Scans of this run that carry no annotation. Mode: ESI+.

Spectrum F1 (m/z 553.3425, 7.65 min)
large	497.280
medium	551.629 / 550.630 / 498.286 / 441.216
small	511.398 / 499.285 / 298.341 / 289.193 / 217.184

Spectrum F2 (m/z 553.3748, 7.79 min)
large	313.178
medium	551.636 / 550.627 / 314.189 / 270.184 / 268.177
small	298.345 / 286.182 / 272.162 / 263.204

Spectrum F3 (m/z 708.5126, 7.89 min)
large	669.231 / 667.234
medium	668.236 / 551.322 / 495.262
small	670.229 / 651.206 / 607.391 / 383.083 / 333.065

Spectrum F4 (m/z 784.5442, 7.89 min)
large	122.096
medium	123.098
small	663.454 / 607.382 / 551.331 / 496.269 / 495.260 / 439.194 / 384.132 / 124.087

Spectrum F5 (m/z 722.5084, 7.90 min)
large	685.433
medium	607.394 / 551.328 / 495.265
small	686.429 / 663.457 / 608.386 / 552.330 / 439.204 / 383.143

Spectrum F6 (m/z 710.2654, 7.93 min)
large	667.237
medium	670.236 / 669.232 / 668.243 / 651.220 / 607.394 / 495.263
small	439.205 / 415.107 / 383.082

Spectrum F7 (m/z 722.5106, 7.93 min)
large	685.436
medium	608.401 / 607.396 / 551.325 / 495.267 / 439.200
small	686.449 / 663.432 / 552.332 / 496.274

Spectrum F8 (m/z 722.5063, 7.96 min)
large	685.433 / 495.262
medium	663.448 / 607.388 / 552.338 / 551.325 / 496.262 / 439.201
small	686.428 / 608.394

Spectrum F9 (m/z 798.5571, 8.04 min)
large	136.113
medium	137.109 / 134.101
small	685.450 / 559.352 / 551.316 / 496.258 / 198.156 / 138.099 / 134.838

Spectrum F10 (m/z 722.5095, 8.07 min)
large	685.431
medium	607.386 / 551.326 / 495.263
small	686.434 / 608.394 / 552.329 / 496.261 / 439.200 / 383.137

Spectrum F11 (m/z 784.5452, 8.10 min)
large	122.097
medium	495.267 / 123.092
small	663.471 / 607.389 / 551.322 / 450.223 / 439.200 / 383.143 / 124.088

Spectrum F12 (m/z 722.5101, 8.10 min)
large	685.432
medium	686.434 / 551.326 / 495.260
small	608.389 / 607.395 / 552.325 / 440.212 / 439.201 / 383.130

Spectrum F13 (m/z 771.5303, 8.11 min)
large	108.079
medium	109.074
small	607.371 / 551.324 / 442.742 / 288.197 / 286.172 / 260.156 / 251.134 / 107.089

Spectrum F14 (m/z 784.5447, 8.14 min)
large	122.096
medium	439.202 / 123.089
small	608.386 / 607.384 / 551.302 / 505.290 / 495.270 / 449.225 / 124.090

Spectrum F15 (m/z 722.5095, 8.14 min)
large	685.432
small	686.439 / 664.447 / 608.388 / 607.391 / 552.346 / 551.324 / 495.265 / 439.210 / 119.082

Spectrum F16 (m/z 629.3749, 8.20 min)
large	629.371
small	520.728 / 496.266 / 469.322 / 441.213 / 440.213 / 397.387 / 376.289 / 260.163 / 210.122

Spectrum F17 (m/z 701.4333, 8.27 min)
large	701.436
medium	260.168
small	358.153 / 320.227 / 289.159 / 288.197 / 286.177 / 258.142 / 245.140 / 158.077

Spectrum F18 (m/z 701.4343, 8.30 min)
large	701.431
small	680.490 / 624.366 / 526.374 / 457.169 / 435.317 / 274.165 / 258.149 / 244.133 / 81.034

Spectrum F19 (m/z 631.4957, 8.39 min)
large	530.374 / 474.309 / 418.246
medium	587.443 / 586.440 / 531.376 / 475.317 / 419.258 / 362.189
small	254.143

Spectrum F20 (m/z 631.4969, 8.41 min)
large	586.435 / 474.309
medium	531.378 / 530.377 / 475.317 / 418.248 / 362.186
small	587.441 / 306.123 / 226.950

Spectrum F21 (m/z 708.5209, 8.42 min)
large	663.452 / 551.324 / 122.096
medium	664.460 / 607.391 / 586.451 / 495.264 / 474.322 / 439.219 / 260.160

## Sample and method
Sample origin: Pseudomonas aeruginosa
Mass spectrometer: microTOF LC
Run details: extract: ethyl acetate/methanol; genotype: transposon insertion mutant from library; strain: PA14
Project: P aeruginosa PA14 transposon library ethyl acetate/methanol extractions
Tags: proteomics
